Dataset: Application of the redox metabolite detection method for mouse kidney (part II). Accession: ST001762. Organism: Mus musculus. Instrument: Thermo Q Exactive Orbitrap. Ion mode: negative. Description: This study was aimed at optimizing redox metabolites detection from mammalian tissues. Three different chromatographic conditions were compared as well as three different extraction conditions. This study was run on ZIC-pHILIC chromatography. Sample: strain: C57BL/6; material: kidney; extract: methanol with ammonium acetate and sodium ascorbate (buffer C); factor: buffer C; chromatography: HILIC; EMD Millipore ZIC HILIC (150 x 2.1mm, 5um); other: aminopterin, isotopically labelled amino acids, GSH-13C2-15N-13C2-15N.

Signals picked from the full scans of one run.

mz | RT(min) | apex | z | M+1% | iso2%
255.160 | 2.43 | 4.5e5 | 1 | 26 | -
174.059 | 2.43 | 4.3e5 | - | - | -
273.128 | 2.43 | 3.6e5 | 1 | 13 | -
182.046 | 2.43 | 3.5e5 | - | - | -
386.085 | 2.43 | 3.1e5 | 1 | 9 | -
391.604 | 2.43 | 2.6e5 | - | - | -
154.087 | 2.43 | 2.2e5 | - | - | -
216.070 | 2.43 | 1.6e5 | - | - | -
345.207 | 2.43 | 1.5e5 | 1 | 27 | -
378.242 | 2.43 | 1.5e5 | 1 | 9 | -
398.138 | 2.43 | 1.5e5 | 1 | 8 | -
419.617 | 2.43 | 1.4e5 | - | - | -
329.668 | 2.43 | 1.3e5 | - | - | -
132.049 | 2.43 | 1.3e5 | - | - | -
199.098 | 2.43 | 1.3e5 | - | - | -
74.025 | 2.43 | 1.2e5 | - | - | -
332.165 | 2.43 | 1.2e5 | - | - | -
433.209 | 2.43 | 1.1e5 | - | - | -
261.088 | 2.43 | 1.1e5 | - | - | -
415.198 | 2.43 | 1.0e5 | - | - | -
182.989 | 2.43 | 1.0e5 | - | - | -
315.023 | 2.43 | 9.9e4 | - | - | -
224.083 | 2.43 | 9.7e4 | - | - | -
314.253 | 2.43 | 9.7e4 | - | - | -
322.779 | 2.43 | 9.3e4 | - | - | -
389.219 | 2.43 | 8.7e4 | - | - | -
536.652 | 2.43 | 8.0e4 | - | - | -
512.653 | 2.43 | 7.6e4 | - | - | -
223.072 | 2.43 | 7.2e4 | - | - | -
513.665 | 2.45 | 4.2e5 | 2 | 49 | -
242.140 | 2.45 | 4.0e5 | 1 | 19 | -
537.665 | 2.45 | 1.6e5 | 2 | 48 | -
330.150 | 2.45 | 1.5e5 | - | - | -
524.655 | 2.45 | 8.9e4 | - | - | -
281.139 | 2.45 | 7.4e4 | - | - | -
151.051 | 2.46 | 7.2e5 | - | - | -
414.097 | 2.46 | 6.9e5 | 1 | 16 | 25
525.162 | 2.46 | 5.7e5 | 2 | 90 | -
175.025 | 2.46 | 5.7e5 | - | - | -
149.061 | 2.46 | 4.7e5 | - | - | -
501.665 | 2.46 | 3.5e5 | 2 | 40 | -
384.597 | 2.46 | 3.5e5 | 2 | 38 | -
157.087 | 2.46 | 3.4e5 | - | - | -
160.077 | 2.46 | 3.3e5 | - | - | -
129.056 | 2.46 | 3.1e5 | - | - | -
214.145 | 2.46 | 3.0e5 | - | - | -
513.161 | 2.46 | 2.6e5 | - | - | -
263.067 | 2.46 | 2.6e5 | 1 | 17 | -
229.023 | 2.46 | 2.2e5 | - | - | -
314.107 | 2.46 | 2.1e5 | - | - | -
387.203 | 2.46 | 2.0e5 | - | - | -
500.658 | 2.46 | 1.9e5 | - | - | -
372.547 | 2.46 | 1.9e5 | - | - | -
231.588 | 2.46 | 1.8e5 | - | - | -
401.219 | 2.46 | 1.7e5 | 1 | 11 | -
279.099 | 2.46 | 1.7e5 | - | - | -
305.078 | 2.46 | 1.6e5 | - | - | -
178.966 | 2.46 | 1.5e5 | - | - | -
239.997 | 2.46 | 1.2e5 | - | - | -
273.091 | 2.46 | 1.2e5 | - | - | -
262.112 | 2.46 | 1.2e5 | - | - | -
440.110 | 2.46 | 1.2e5 | - | - | -
162.023 | 2.46 | 1.2e5 | - | - | -
407.281 | 2.46 | 1.1e5 | - | - | -
382.551 | 2.46 | 1.1e5 | - | - | -
187.098 | 2.46 | 1.1e5 | - | - | -
246.081 | 2.46 | 9.7e4 | - | - | -
340.268 | 2.46 | 8.5e4 | - | - | -
225.113 | 2.46 | 8.4e4 | - | - | -
270.171 | 2.46 | 8.4e4 | - | - | -
273.171 | 2.46 | 8.3e4 | - | - | -
207.139 | 2.46 | 8.3e4 | - | - | -
239.129 | 2.46 | 8.2e4 | - | - | -
269.176 | 2.46 | 7.9e4 | - | - | -
221.155 | 2.46 | 7.3e4 | - | - | -
227.129 | 2.46 | 7.2e4 | - | - | -
259.034 | 2.48 | 4.8e5 | 1 | 11 | -
392.102 | 2.48 | 4.7e5 | 2 | 40 | -
561.149 | 2.48 | 4.5e5 | 1 | 29 | 11
234.697 | 2.48 | 1.7e5 | - | - | -
420.625 | 2.48 | 1.3e5 | - | - | -
412.609 | 2.48 | 1.0e5 | - | - | -
327.135 | 2.48 | 9.3e4 | - | - | -
233.095 | 2.48 | 8.3e4 | - | - | -
136.054 | 2.48 | 6.7e5 | - | - | -
167.046 | 2.48 | 4.9e5 | - | - | -
184.098 | 2.48 | 3.4e5 | - | - | -
112.986 | 2.48 | 2.8e5 | - | - | -
377.589 | 2.48 | 2.7e5 | 2 | 28 | -
133.041 | 2.48 | 2.3e5 | - | - | -
553.338 | 2.48 | 2.1e5 | 1 | 39 | -
122.025 | 2.48 | 1.6e5 | - | - | -
285.218 | 2.48 | 1.5e5 | 1 | 30 | -
241.145 | 2.48 | 1.5e5 | - | - | -
193.035 | 2.48 | 1.4e5 | - | - | -
487.650 | 2.48 | 1.4e5 | - | - | -
381.543 | 2.48 | 1.3e5 | - | - | -
134.048 | 2.48 | 1.2e5 | - | - | -
112.040 | 2.48 | 1.2e5 | - | - | -
137.036 | 2.48 | 1.1e5 | - | - | -
185.082 | 2.48 | 1.0e5 | - | - | -
313.435 | 2.48 | 9.2e4 | - | - | -
230.140 | 2.48 | 8.0e4 | - | - | -
497.090 | 2.48 | 7.5e4 | - | - | -
275.008 | 2.48 | 7.3e4 | - | - | -
330.203 | 2.48 | 7.2e4 | - | - | -
722.517 | 2.51 | 1.6e5 | - | - | -
822.581 | 2.51 | 1.1e5 | - | - | -
248.023 | 2.53 | 4.7e5 | - | - | -
212.056 | 2.53 | 3.5e5 | - | - | -
244.083 | 2.53 | 2.0e5 | 1 | 17 | -
277.123 | 2.53 | 2.0e5 | - | - | -
232.065 | 2.53 | 1.6e5 | - | - | -
186.041 | 2.53 | 9.3e4 | - | - | -
885.555 | 2.53 | 7.7e4 | - | - | -
772.533 | 2.53 | 7.6e4 | - | - | -
144.045 | 2.55 | 1.4e5 | - | - | -
137.024 | 2.55 | 1.0e5 | - | - | -
110.025 | 2.55 | 8.5e4 | - | - | -
94.993 | 2.58 | 7.9e4 | - | - | -
148.044 | 2.60 | 8.8e4 | - | - | -
145.123 | 2.60 | 8.0e4 | - | - | -
426.200 | 2.60 | 7.7e4 | - | - | -
219.096 | 2.63 | 1.6e5 | - | - | -
138.020 | 2.63 | 1.2e5 | - | - | -
171.012 | 2.63 | 1.0e5 | - | - | -
169.098 | 2.63 | 9.5e4 | - | - | -
197.082 | 2.63 | 9.3e4 | - | - | -
229.029 | 2.65 | 5.2e5 | - | - | -
145.077 | 2.65 | 3.7e5 | - | - | -
173.118 | 2.65 | 2.9e5 | - | - | -
224.022 | 2.65 | 1.3e5 | - | - | -
236.048 | 2.65 | 1.3e5 | - | - | -
107.050 | 2.65 | 9.4e4 | - | - | -
217.065 | 2.68 | 2.6e5 | - | - | -
250.064 | 2.70 | 9.2e4 | - | - | -
848.606 | 2.70 | 8.5e4 | - | - | -
187.026 | 2.70 | 7.3e4 | - | - | -
202.018 | 2.73 | 2.1e5 | - | - | -
149.001 | 2.73 | 1.8e5 | - | - | -
160.044 | 2.73 | 1.7e5 | - | - | -
200.093 | 2.73 | 1.7e5 | - | - | -
165.056 | 2.73 | 8.0e4 | - | - | -
119.050 | 2.73 | 7.7e4 | - | - | -
133.087 | 2.75 | 1.0e5 | - | - | -
822.582 | 2.75 | 8.2e4 | - | - | -
377.091 | 2.75 | 7.3e4 | - | - | -
206.013 | 2.78 | 1.7e5 | - | - | -
223.030 | 2.78 | 1.2e5 | - | - | -
357.083 | 2.80 | 1.0e5 | - | - | -
113.061 | 2.80 | 7.4e4 | - | - | -
220.065 | 2.82 | 2.3e5 | - | - | -
269.078 | 2.82 | 8.5e4 | - | - | -
101.061 | 2.82 | 5.2e5 | - | - | -
430.109 | 2.82 | 1.3e5 | - | - | -
72.970 | 2.82 | 1.3e5 | - | - | -
249.100 | 2.82 | 1.0e5 | - | - | -
215.140 | 2.82 | 9.9e4 | - | - | -
183.078 | 2.85 | 3.0e5 | - | - | -
243.045 | 2.85 | 1.2e5 | 1 | 27 | -
171.066 | 2.85 | 1.0e5 | - | - | -
179.046 | 2.85 | 9.9e4 | - | - | -
153.067 | 2.87 | 4.4e5 | - | - | -
83.014 | 2.87 | 3.5e5 | - | - | -
298.101 | 2.87 | 2.6e5 | 1 | 13 | -
169.087 | 2.87 | 1.2e5 | - | - | -
293.151 | 2.87 | 1.1e5 | - | - | -
125.900 | 2.87 | 8.9e4 | - | - | -
273.055 | 2.87 | 8.9e4 | - | - | -
186.077 | 2.87 | 8.3e4 | - | - | -
255.062 | 2.87 | 7.7e4 | - | - | -
341.063 | 2.87 | 7.7e4 | - | - | -
155.071 | 2.87 | 7.3e4 | - | - | -
123.056 | 2.90 | 3.6e5 | - | - | -
109.029 | 2.90 | 8.5e4 | - | - | -
429.116 | 2.90 | 8.4e4 | - | - | -
126.002 | 2.92 | 2.1e5 | - | - | -
167.035 | 2.92 | 1.1e5 | - | - | -
227.140 | 2.92 | 1.0e5 | - | - | -
85.012 | 2.92 | 9.6e4 | - | - | -
146.034 | 2.92 | 9.1e4 | - | - | -
273.145 | 2.92 | 7.7e4 | - | - | -
337.039 | 2.92 | 7.4e4 | - | - | -
156.067 | 2.95 | 6.9e5 | - | - | -
148.040 | 2.95 | 9.7e4 | - | - | -
190.054 | 2.97 | 7.2e5 | - | - | -
185.057 | 2.97 | 2.1e5 | - | - | -
114.020 | 2.97 | 1.4e5 | - | - | -
285.058 | 2.97 | 1.2e5 | - | - | -
217.018 | 2.97 | 1.1e5 | - | - | -
112.004 | 2.97 | 1.0e5 | - | - | -
111.045 | 2.97 | 7.6e4 | - | - | -
308.025 | 2.97 | 7.3e4 | - | - | -
134.061 | 3.00 | 2.1e5 | - | - | -
186.042 | 3.00 | 1.9e5 | - | - | -
267.047 | 3.00 | 1.8e5 | - | - | -
383.110 | 3.00 | 1.6e5 | 1 | 25 | -
174.041 | 3.00 | 1.4e5 | - | - | -
157.070 | 3.00 | 7.4e4 | - | - | -
129.019 | 3.02 | 6.1e5 | - | - | -
